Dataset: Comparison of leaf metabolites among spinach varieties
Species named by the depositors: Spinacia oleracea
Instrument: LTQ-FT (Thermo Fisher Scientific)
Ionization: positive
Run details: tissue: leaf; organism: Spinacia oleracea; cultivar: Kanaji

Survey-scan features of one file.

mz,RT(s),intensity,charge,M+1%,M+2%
1032.225,1439,9.1e4,1,53,19
694.161,1441,1.8e5,1,32,7
715.081,1443,6.1e4,-,-,-
847.229,1448,8.2e4,1,41,-
509.128,1459,6.3e4,-,-,-
376.038,1465,2.7e5,-,-,-
378.035,1465,2.3e5,-,-,-
235.180,1465,1.6e5,-,-,-
380.032,1465,6.9e4,-,-,-
261.554,1467,9.0e4,2,35,-
523.107,1468,3.8e6,1,30,3
1045.210,1468,5.3e5,1,48,17
261.555,1470,9.5e4,2,34,-
679.297,1474,4.0e5,1,31,-
679.273,1495,2.4e5,1,29,-
339.649,1495,7.0e4,2,25,-
380.032,1495,6.2e4,-,-,-
698.271,1495,5.4e4,2,94,-
679.297,1496,2.5e6,1,33,6
379.639,1496,7.2e4,2,29,-
680.287,1496,6.3e4,-,-,-
376.038,1506,2.5e5,1,16,83
380.032,1506,6.5e4,-,-,-
523.144,1506,5.6e4,-,-,-
811.417,1507,6.2e4,-,-,-
507.113,1509,2.6e5,1,23,-
378.035,1517,2.1e5,-,-,-
537.123,1519,4.1e6,1,23,2
1073.241,1519,7.3e5,1,55,19
268.562,1519,1.4e5,2,21,-
556.097,1519,6.0e4,2,47,-
537.132,1520,2.5e5,1,6,34
235.180,1520,1.5e5,1,22,-
268.563,1520,1.3e5,2,22,-
378.035,1522,1.8e5,-,-,-
677.281,1526,2.3e5,1,38,-
378.035,1531,2.0e5,-,-,-
378.035,1555,2.1e5,1,13,-
765.297,1555,1.6e5,1,49,-
1265.577,1561,7.2e4,1,76,-
652.267,1561,4.7e4,-,-,-
380.032,1569,6.2e4,-,-,-
1265.578,1585,3.8e5,1,71,26
1282.605,1585,8.0e4,-,-,-
1089.511,1589,6.7e4,1,72,-
679.368,1592,9.4e4,1,38,-
224.185,1592,5.3e4,-,-,-
1133.536,1594,1.5e5,1,64,21
1150.563,1594,1.1e5,1,46,-
1367.609,1604,9.1e4,1,66,-
825.390,1609,2.3e5,1,45,12
987.443,1611,1.5e5,1,45,14
1004.470,1611,6.0e4,1,54,-
1235.568,1614,9.7e4,1,63,-
839.370,1616,6.0e4,1,39,-
380.032,1616,5.0e4,1,30,-
521.092,1622,4.1e6,1,23,2
1041.178,1622,4.7e5,1,50,16
378.035,1622,2.1e5,1,15,-
260.546,1622,1.2e5,-,-,-
235.180,1625,1.7e5,-,-,-
957.469,1633,1.3e5,1,55,-
663.374,1633,6.7e4,1,34,-
795.416,1633,6.1e4,-,-,-
974.496,1633,5.8e4,-,-,-
1103.526,1635,6.8e4,-,-,-
1120.553,1635,5.6e4,-,-,-
380.032,1637,6.6e4,-,-,-
503.336,1639,6.3e4,1,26,-
1235.568,1641,3.2e5,1,69,27
1252.595,1641,6.8e4,1,65,-
943.490,1648,1.0e5,1,61,-
1103.527,1655,2.5e5,1,52,16
679.369,1655,1.6e5,1,38,-
1120.553,1655,1.3e5,1,56,-
825.427,1655,6.1e4,1,41,-
971.485,1655,5.8e4,-,-,-
380.032,1657,6.2e4,-,-,-
714.471,1659,5.5e4,-,-,-
378.035,1662,2.1e5,-,-,-
1092.559,1662,6.5e4,-,-,-
714.370,1664,6.8e4,-,-,-
714.169,1664,5.8e4,2,55,-
1307.588,1664,5.8e4,1,72,-
380.033,1666,5.1e4,-,-,-
823.375,1668,6.0e5,1,46,15
985.428,1668,1.2e5,1,54,21
1002.455,1668,1.2e5,1,53,-
823.336,1668,7.6e4,1,53,14
505.097,1670,4.7e5,1,30,-
823.358,1670,4.8e4,-,-,-
714.270,1675,6.8e4,-,-,-
535.108,1679,2.4e6,1,25,3
1069.210,1679,4.2e5,1,56,20
267.554,1679,5.9e4,-,-,-
235.180,1681,1.6e5,1,24,-
535.123,1681,6.5e4,-,-,-
267.556,1683,4.9e4,-,-,-
809.396,1686,2.3e5,1,38,3
971.449,1689,2.9e5,1,55,18
988.475,1689,1.4e5,1,54,18
235.181,1709,1.3e5,-,-,-
1409.619,1711,1.5e5,1,77,32
724.287,1711,6.0e4,2,78,-
1426.646,1711,5.7e4,1,71,-
1307.588,1719,3.1e5,1,78,27
1324.614,1719,6.7e4,-,-,-
439.357,1725,1.3e5,-,-,-
1076.563,1725,8.0e4,1,66,-
1059.537,1725,6.8e4,-,-,-
897.484,1725,6.8e4,-,-,-
235.181,1727,1.4e5,1,24,-
1175.546,1733,8.8e4,1,59,-
1192.573,1733,7.0e4,1,59,-
380.032,1739,5.7e4,-,-,-
607.129,1741,9.8e4,1,33,-
807.379,1741,6.3e4,1,50,-
986.459,1741,5.3e4,1,60,-
969.432,1741,4.8e4,-,-,-
347.076,1754,7.7e4,-,-,-
376.038,1759,2.8e5,1,14,-
809.395,1764,1.2e5,-,-,-
988.474,1764,7.3e4,1,46,17
971.448,1764,5.4e4,1,44,-
699.155,1777,2.2e5,1,34,-
1155.840,1787,7.0e4,3,145,-
944.521,1787,4.7e4,1,59,-
439.357,1789,5.3e4,-,-,-
1277.577,1793,1.1e5,1,79,-
1145.536,1813,5.8e4,1,74,-
1162.562,1813,4.9e4,-,-,-
380.032,1820,6.2e4,-,-,-
793.400,1827,1.3e5,1,42,-
439.357,1827,9.1e4,-,-,-
955.453,1827,5.0e4,1,48,-
972.480,1829,1.3e5,1,47,16
713.170,1840,3.3e5,1,39,-
807.790,1849,7.6e4,3,104,-
645.291,1854,2.1e5,1,32,6
378.035,1854,2.0e5,-,-,-
807.957,1854,9.7e4,3,78,-
376.038,1858,2.6e5,-,-,-
235.180,1858,1.5e5,1,21,-
969.548,1858,6.9e4,-,-,-
969.346,1858,5.9e4,-,-,-
683.160,1860,6.0e4,-,-,-
380.032,1866,5.9e4,-,-,-
378.035,1873,2.0e5,-,-,-
810.415,1873,1.7e5,-,-,-
731.291,1875,9.6e4,1,42,-
378.035,1886,1.9e5,-,-,-
235.181,1906,1.4e5,-,-,-
667.128,1914,4.7e4,1,40,-
376.038,1923,2.6e5,1,15,-
810.916,1923,1.4e5,-,-,-
235.181,1933,1.2e5,-,-,-
697.139,1935,4.5e5,1,39,9
378.035,1941,2.1e5,-,-,-
380.032,1943,5.6e4,-,-,-
215.164,1945,1.1e5,-,-,-
380.032,1963,5.4e4,-,-,-
993.155,1965,6.7e4,-,-,-
992.954,1967,8.0e4,1,15,-
993.355,1967,5.8e4,-,-,-
316.284,1974,1.3e5,1,15,-
992.753,1974,6.1e4,-,-,-
711.154,2001,4.0e5,1,44,10
376.038,2007,2.4e5,-,-,-
378.035,2007,2.0e5,-,-,-
380.032,2021,6.3e4,-,-,-
681.144,2025,2.3e5,1,38,9
378.035,2033,1.8e5,-,-,-
376.038,2076,2.7e5,1,15,75
235.181,2076,1.3e5,-,-,-
1004.321,2078,4.9e4,-,-,-
380.032,2085,6.0e4,1,19,-
235.181,2087,1.2e5,-,-,-
380.032,2119,6.3e4,-,-,-
376.038,2139,2.7e5,-,-,-
235.180,2139,1.6e5,-,-,-
809.395,2143,8.2e4,-,-,-
378.035,2145,1.9e5,-,-,-
823.375,2145,5.0e4,1,58,-
617.419,2150,5.9e4,1,40,-
1092.817,2156,5.6e4,-,-,-
677.374,2158,3.1e5,1,34,6
1092.316,2158,9.4e4,1,19,-
694.400,2160,2.0e5,1,32,-
1092.065,2160,7.0e4,2,116,-
378.035,2164,2.0e5,-,-,-
235.181,2166,1.3e5,-,-,-
266.232,2176,1.3e5,1,15,-
249.206,2176,5.3e4,-,-,-
387.180,2178,6.8e4,1,28,-
404.206,2178,6.5e4,1,30,-
266.232,2182,1.4e5,-,-,-
1232.354,2186,5.4e4,3,240,-
487.290,2193,5.0e4,-,-,-
376.038,2195,2.9e5,-,-,-
126.543,2195,9.4e4,-,-,-
126.542,2195,5.9e4,-,-,-
504.316,2195,4.7e4,-,-,-
253.086,2196,4.8e6,1,1,1
505.164,2196,9.7e5,1,43,5
254.089,2196,6.3e5,1,7,-
378.035,2196,2.3e5,1,17,-
126.543,2196,1.4e5,-,-,-
126.543,2196,5.0e4,-,-,-
253.086,2201,1.8e6,-,-,-
677.373,2201,1.3e5,1,30,-
694.400,2201,1.1e5,1,37,-
378.035,2210,2.1e5,-,-,-
380.032,2210,6.3e4,-,-,-
476.277,2210,5.7e4,1,39,-
235.181,2218,1.3e5,-,-,-
376.038,2222,2.6e5,-,-,-
378.035,2222,2.1e5,-,-,-
380.032,2222,6.1e4,1,20,-
599.409,2225,2.4e5,1,37,9
378.035,2227,2.0e5,-,-,-
376.038,2242,2.4e5,-,-,-
615.404,2247,7.6e4,1,48,-
376.038,2249,2.7e5,-,-,-
380.032,2249,6.6e4,-,-,-
518.324,2258,2.3e5,1,21,-
378.035,2282,2.0e5,-,-,-
469.353,2287,4.9e4,-,-,-
811.418,2289,6.5e4,-,-,-
518.324,2298,1.6e5,1,27,-
378.035,2300,1.9e5,-,-,-
621.270,2301,1.0e5,-,-,-
737.494,2303,5.5e4,-,-,-
378.035,2307,2.0e5,-,-,-
376.038,2308,2.6e5,-,-,-
235.180,2308,1.7e5,-,-,-
380.032,2308,6.4e4,-,-,-
736.490,2317,1.0e5,-,-,-
235.181,2331,1.5e5,-,-,-
378.035,2333,1.9e5,1,15,-
235.180,2348,1.7e5,1,16,-
478.292,2348,1.3e5,1,36,-
380.032,2353,6.1e4,-,-,-
1102.818,2363,4.7e4,-,-,-
235.180,2365,1.5e5,-,-,-
377.041,2376,4.8e4,-,-,-
599.409,2381,4.1e5,1,41,11
478.292,2389,6.3e4,1,29,-
376.038,2395,2.8e5,1,14,73
380.032,2395,6.8e4,1,22,-
378.035,2406,2.2e5,-,-,-
540.946,2408,5.7e4,-,-,-
415.210,2410,5.8e4,-,-,-
235.181,2413,1.8e5,-,-,-
446.254,2413,4.7e4,-,-,-
432.238,2415,2.2e5,1,23,-
520.339,2415,2.2e5,1,31,-
790.242,2415,5.7e4,1,39,88
846.442,2415,5.4e4,1,62,-
415.211,2416,2.0e5,1,19,-
532.348,2427,8.3e4,1,29,-
599.409,2427,7.8e4,1,36,-
235.180,2435,1.8e5,-,-,-
540.612,2437,7.5e4,-,-,-
378.035,2438,2.2e5,-,-,-
758.569,2448,8.3e5,1,48,11
235.181,2448,1.7e5,1,22,-
520.340,2459,1.9e5,1,30,-
380.032,2463,6.8e4,-,-,-
532.348,2464,1.9e5,1,31,-
515.321,2464,1.7e5,1,23,-
377.041,2464,4.7e4,-,-,-
609.280,2479,3.6e5,-,-,-
583.414,2482,1.9e6,1,47,8
291.708,2482,5.9e4,2,48,-
758.585,2488,5.7e4,-,-,-
338.342,2488,5.2e4,-,-,-
454.292,2506,9.4e4,1,26,-
338.342,2512,5.7e4,-,-,-
378.035,2524,2.3e5,-,-,-
758.585,2524,6.0e4,-,-,-
714.507,2533,1.1e5,-,-,-
235.181,2536,1.3e5,-,-,-
758.585,2539,5.0e4,-,-,-
235.180,2545,1.7e5,1,22,-
235.180,2564,1.7e5,-,-,-
954.595,2588,4.9e4,-,-,-
1118.725,2589,6.0e4,-,-,-
939.598,2589,5.3e4,-,-,-
613.484,2594,5.4e5,-,-,-
779.509,2594,8.5e4,-,-,-
389.271,2597,4.8e4,-,-,-
778.540,2600,1.9e6,1,43,-
775.538,2600,2.6e5,-,-,-
390.282,2600,5.7e4,-,-,-
780.586,2600,5.3e4,1,47,-
937.591,2604,2.6e5,1,58,-
778.506,2604,1.7e5,-,-,-
778.476,2604,5.1e4,1,55,-
781.544,2607,9.4e4,-,-,-
614.487,2608,1.8e5,1,20,-
781.525,2608,1.0e5,-,-,-
954.619,2614,5.4e5,1,54,15
378.035,2614,3.7e5,1,14,27
235.180,2614,2.0e5,1,23,-
496.341,2614,1.3e5,-,-,-
377.042,2614,6.5e4,-,-,-
780.556,2616,2.2e6,1,45,11
776.541,2616,1.2e5,1,31,-
390.279,2616,6.0e4,2,39,-
780.540,2620,2.2e5,-,-,-
235.180,2625,2.0e5,-,-,-
784.602,2630,8.7e4,-,-,-
781.543,2633,8.5e4,-,-,-
781.576,2651,4.9e4,1,28,-
235.180,2667,2.0e5,-,-,-
235.180,2673,2.2e5,-,-,-
235.180,2679,2.0e5,-,-,-
235.180,2690,2.5e5,-,-,-
392.294,2690,8.9e4,2,33,-
785.605,2693,6.0e4,-,-,-
377.042,2697,6.0e4,-,-,-
236.184,2706,4.8e4,-,-,-
380.032,2708,9.7e4,-,-,-
235.181,2717,2.0e5,-,-,-
601.426,2723,2.1e5,-,-,-
540.613,2723,6.9e4,3,75,-
392.294,2726,1.1e5,2,38,-
784.617,2726,7.3e4,-,-,-
235.180,2733,2.3e5,-,-,-
235.180,2743,2.2e5,-,-,-
392.296,2747,5.5e4,-,-,-
785.605,2773,5.1e4,-,-,-
377.042,2774,5.8e4,-,-,-
235.181,2791,2.2e5,1,21,-
601.426,2809,3.2e5,1,52,9
540.613,2810,5.7e4,-,-,-
235.181,2847,2.0e5,-,-,-
784.586,2870,4.4e6,1,46,-
392.294,2870,1.3e5,2,42,-
378.036,2871,3.4e5,1,14,30
784.553,2871,3.0e5,1,44,9
310.311,2871,7.2e4,1,20,-
377.042,2871,6.3e4,1,9,74
764.535,2875,4.6e5,1,41,-
784.604,2875,2.2e5,-,-,-
235.181,2875,2.1e5,-,-,-
784.618,2875,1.1e5,-,-,-
764.520,2875,6.5e4,-,-,-
1101.700,2881,5.7e4,-,-,-
1356.794,2881,5.0e4,1,50,-
601.427,2883,4.3e5,1,56,10
1096.877,2883,6.1e4,1,69,25
747.508,2886,4.0e5,1,47,13
784.523,2886,6.0e4,-,-,-
585.453,2889,7.2e5,1,39,9
235.181,2892,1.6e5,-,-,-
585.467,2892,6.1e4,-,-,-
778.551,2896,1.1e5,1,50,-
766.541,2896,6.4e4,-,-,-
626.480,2896,5.6e4,-,-,-
1355.790,2897,5.7e4,-,-,-
378.036,2899,2.9e5,-,-,-
235.181,2899,1.7e5,-,-,-
643.590,2901,6.9e4,-,-,-
666.607,2908,4.8e4,1,34,-
380.033,2909,1.0e5,1,20,14
377.042,2909,6.3e4,1,18,85
764.520,2911,5.7e4,-,-,-
785.623,2911,4.7e4,-,-,-
235.181,2916,2.0e5,1,19,-
738.508,2931,3.7e5,1,45,10
235.180,2940,1.9e5,-,-,-
235.181,2965,1.8e5,1,22,-
615.405,2978,4.8e4,1,42,-
380.032,2989,7.3e4,-,-,-
380.032,3015,7.9e4,-,-,-
235.181,3018,1.9e5,1,24,-
380.032,3020,8.1e4,-,-,-
380.032,3033,8.9e4,-,-,-
794.579,3035,6.8e4,1,45,-
235.180,3042,2.4e5,-,-,-
378.035,3044,3.4e5,-,-,-
235.180,3050,2.5e5,1,20,-
379.038,3050,4.9e4,-,-,-
619.436,3052,1.0e5,1,47,8
235.180,3064,2.4e5,-,-,-
380.032,3070,1.0e5,-,-,-
235.180,3073,2.9e5,1,19,-
379.038,3073,5.0e4,-,-,-
1139.654,3075,5.5e4,-,-,-
607.273,3077,3.3e5,-,-,-
608.277,3082,1.4e5,-,-,-
1213.579,3082,1.1e5,1,84,45
607.291,3084,4.0e6,1,38,6
303.646,3084,1.2e5,2,34,-
608.306,3084,1.0e5,-,-,-
378.035,3087,3.2e5,-,-,-
380.032,3091,8.9e4,-,-,-
236.184,3094,5.9e4,-,-,-
1123.679,3106,1.6e5,1,70,-
